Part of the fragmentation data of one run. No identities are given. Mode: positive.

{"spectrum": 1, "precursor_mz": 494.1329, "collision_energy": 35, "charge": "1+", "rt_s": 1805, "peakList": [[476.3070, 100], [364.2140, 81], [458.2019, 47], [404.1561, 38], [346.1242, 31], [475.1815, 14], [363.2653, 12], [386.2039, 9], [457.2763, 6], [316.0704, 5]]}

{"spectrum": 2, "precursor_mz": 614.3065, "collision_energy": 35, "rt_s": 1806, "peakList": [[596.3218, 100], [398.2396, 99], [595.5320, 91], [481.3439, 89], [451.2142, 89], [409.0261, 77], [391.1528, 57], [389.7770, 50], [523.6977, 45], [438.4116, 38]]}

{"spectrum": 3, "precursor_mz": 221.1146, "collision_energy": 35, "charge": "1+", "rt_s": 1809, "peakList": [[203.0464, 100], [90.9095, 39], [185.0351, 25], [116.9267, 5]]}

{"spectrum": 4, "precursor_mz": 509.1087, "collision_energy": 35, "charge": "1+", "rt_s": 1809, "peakList": [[261.0823, 100], [171.0178, 64], [491.1747, 35], [473.0947, 23], [455.1271, 8], [303.1245, 7], [463.1652, 7], [351.1927, 5], [379.2108, 5]]}

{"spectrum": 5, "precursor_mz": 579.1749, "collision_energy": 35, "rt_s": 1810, "peakList": [[269.1415, 100], [311.1460, 64], [449.1402, 39], [193.0885, 22], [238.9942, 19], [561.1935, 14], [175.0931, 12], [181.0917, 11], [503.3752, 8], [345.1155, 8]]}

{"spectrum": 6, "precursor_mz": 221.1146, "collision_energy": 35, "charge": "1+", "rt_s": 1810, "peakList": [[203.0830, 100], [204.1549, 76], [90.9451, 58], [185.0844, 27], [186.1471, 20], [91.9526, 10], [117.0013, 6], [175.0456, 6], [152.0946, 4]]}

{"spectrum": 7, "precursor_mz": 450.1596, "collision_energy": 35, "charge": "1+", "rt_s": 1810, "peakList": [[319.1462, 100], [320.2888, 63], [301.0031, 43], [321.1513, 33], [432.3152, 27], [431.2676, 23], [356.2272, 15], [440.9587, 14], [338.7155, 14], [405.2772, 13]]}

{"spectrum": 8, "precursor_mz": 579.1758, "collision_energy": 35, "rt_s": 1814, "peakList": [[269.1656, 100], [311.2404, 87], [449.0041, 54], [193.0918, 20], [238.9500, 19], [561.3477, 17], [174.9856, 12], [180.9608, 12], [417.3433, 7], [503.2910, 6]]}

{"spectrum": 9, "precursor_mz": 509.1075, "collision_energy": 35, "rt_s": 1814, "peakList": [[261.0281, 100], [171.0055, 92], [491.0896, 62], [473.1915, 21], [455.2020, 9], [303.1204, 8], [351.0615, 7], [379.3618, 6], [463.0614, 6], [387.2828, 6]]}

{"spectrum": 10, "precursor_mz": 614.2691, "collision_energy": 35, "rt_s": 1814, "peakList": [[481.4058, 100], [451.2704, 94], [483.3747, 65], [482.3685, 54], [596.3428, 49], [582.3361, 34], [557.3934, 28], [391.1809, 25], [485.4585, 24], [484.5270, 21]]}

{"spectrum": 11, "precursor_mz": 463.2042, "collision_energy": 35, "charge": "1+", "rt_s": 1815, "peakList": [[243.1609, 100], [445.1259, 70], [329.2816, 24], [247.1898, 11], [448.0755, 11], [217.1693, 9], [435.7065, 9], [427.1212, 8], [249.1785, 8], [315.0846, 8]]}

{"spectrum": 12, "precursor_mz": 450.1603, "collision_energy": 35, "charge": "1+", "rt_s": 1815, "peakList": [[319.1127, 100], [320.3605, 57], [338.8704, 35], [373.1751, 34], [356.1869, 28], [321.1706, 27], [431.1791, 26], [301.0443, 21], [432.1369, 19], [329.3273, 18]]}

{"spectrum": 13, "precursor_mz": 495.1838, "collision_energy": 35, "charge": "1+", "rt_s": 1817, "peakList": [[320.9456, 100], [338.8783, 64], [477.1980, 32], [301.0106, 24], [365.0963, 22], [163.0150, 21], [265.1664, 17], [311.1016, 16], [363.3926, 14], [204.8686, 13]]}

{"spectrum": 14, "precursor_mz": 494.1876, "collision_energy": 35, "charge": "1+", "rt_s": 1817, "peakList": [[320.9894, 100], [338.7720, 72], [162.9390, 28], [320.2177, 22], [300.8824, 22], [246.9828, 19], [476.0823, 17], [265.2137, 14], [475.4389, 13], [476.6897, 12]]}

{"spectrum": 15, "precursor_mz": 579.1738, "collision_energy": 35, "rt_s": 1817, "peakList": [[269.0096, 100], [311.0795, 74], [449.2595, 24], [193.0506, 15], [561.3745, 9], [239.0492, 8], [175.0465, 8], [217.2134, 7], [233.1462, 5], [560.4045, 5]]}

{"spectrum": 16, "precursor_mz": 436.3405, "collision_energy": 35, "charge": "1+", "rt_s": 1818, "peakList": [[391.1916, 100], [390.4249, 16], [278.8944, 6], [418.4998, 5], [306.1078, 5]]}

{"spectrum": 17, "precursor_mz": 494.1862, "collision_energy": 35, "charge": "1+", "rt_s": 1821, "peakList": [[320.8179, 100], [339.0820, 49], [300.9626, 23], [265.1366, 17], [163.0044, 12], [476.3869, 11], [247.1888, 10], [278.9545, 9], [303.0356, 7], [319.7250, 6]]}

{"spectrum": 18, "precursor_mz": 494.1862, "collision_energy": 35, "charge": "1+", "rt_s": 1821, "peakList": [[320.9732, 100], [338.9787, 65], [300.8633, 30], [162.9944, 25], [265.2161, 17], [320.3253, 15], [338.3473, 15], [247.0352, 14], [279.0742, 14], [204.9470, 13]]}

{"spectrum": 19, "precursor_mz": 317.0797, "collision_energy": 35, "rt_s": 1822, "peakList": [[155.0553, 100], [122.9920, 50], [299.0992, 19], [195.0290, 14], [149.1490, 5]]}

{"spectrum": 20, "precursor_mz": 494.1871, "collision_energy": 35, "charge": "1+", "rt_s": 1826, "peakList": [[320.8604, 100], [339.0044, 33], [300.8241, 32], [162.8200, 18], [205.1168, 16], [247.0896, 14], [265.1613, 13], [338.3891, 12], [302.9266, 10], [475.3302, 10]]}

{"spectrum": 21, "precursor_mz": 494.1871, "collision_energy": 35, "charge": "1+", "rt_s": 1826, "peakList": [[338.8863, 100], [321.0173, 81], [320.3914, 35], [477.2720, 34], [162.9593, 29], [265.0790, 27], [301.0402, 26], [204.8775, 18], [319.0575, 16], [247.2276, 15]]}

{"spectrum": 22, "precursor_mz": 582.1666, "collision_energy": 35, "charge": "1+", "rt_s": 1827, "peakList": [[249.1014, 100], [353.2073, 85], [231.0822, 70], [207.1396, 67], [388.8181, 61], [405.2437, 39], [406.3317, 38], [442.2177, 36], [407.0758, 31], [189.0332, 29]]}

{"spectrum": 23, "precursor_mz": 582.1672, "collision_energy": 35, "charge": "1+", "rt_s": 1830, "peakList": [[353.1469, 100], [249.2218, 84], [230.9468, 67], [405.2507, 56], [389.1919, 49], [407.2397, 42], [441.9265, 40], [207.1395, 26], [451.2695, 25], [189.0404, 24]]}

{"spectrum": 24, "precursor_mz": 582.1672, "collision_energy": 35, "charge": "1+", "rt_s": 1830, "peakList": [[353.0035, 100], [249.0153, 73], [231.0306, 44], [207.0452, 38], [388.8895, 32], [407.2432, 25], [188.9857, 22], [564.6375, 17], [371.0002, 14], [335.2017, 13]]}

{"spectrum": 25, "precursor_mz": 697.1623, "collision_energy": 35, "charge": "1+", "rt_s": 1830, "peakList": [[567.0988, 100], [449.1654, 84], [319.2130, 40], [463.1083, 18], [678.4103, 16], [679.3369, 15], [448.2424, 11], [251.1757, 8], [473.2411, 8], [528.5573, 8]]}

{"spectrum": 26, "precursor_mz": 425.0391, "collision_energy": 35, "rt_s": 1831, "peakList": [[407.2675, 100], [384.0420, 63], [416.1926, 43], [406.1012, 39], [263.1398, 17], [361.1175, 17], [259.1387, 16], [343.4141, 16], [304.0984, 14], [399.1716, 11]]}

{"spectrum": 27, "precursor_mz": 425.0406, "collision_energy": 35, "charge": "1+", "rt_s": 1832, "peakList": [[407.2943, 100], [384.1731, 94], [406.4993, 50], [381.2490, 35], [389.2309, 24], [303.1815, 20], [263.1924, 19], [245.1959, 15], [408.2934, 14], [378.1479, 14]]}

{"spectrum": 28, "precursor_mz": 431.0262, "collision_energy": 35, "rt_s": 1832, "peakList": [[385.1337, 100], [338.9048, 26], [320.9874, 15], [412.9889, 9], [384.4352, 8], [338.2951, 5]]}

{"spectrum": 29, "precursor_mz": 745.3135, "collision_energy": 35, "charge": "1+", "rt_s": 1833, "peakList": [[613.3550, 100], [481.3309, 95], [523.4457, 28], [655.3620, 22], [505.3100, 20], [349.2030, 13], [612.2379, 10], [522.6813, 8], [637.3857, 7], [373.1934, 6]]}

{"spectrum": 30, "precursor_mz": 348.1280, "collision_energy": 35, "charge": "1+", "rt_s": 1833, "peakList": [[168.9473, 100], [331.0003, 41], [180.0938, 25], [330.2509, 24], [329.3727, 10], [339.2762, 7], [306.9077, 5], [186.1320, 5], [312.8472, 5]]}

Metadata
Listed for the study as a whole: Petroselinum crispum, blank sample
Instrument: LTQ-FT (Thermo Fisher Scientific)
This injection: cultivar: Paramount; treatment: cultivation shelf grown, 15N labeled; organism: Petroselinum crispum; tissue: root
Data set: LC-MS analysis of parsley
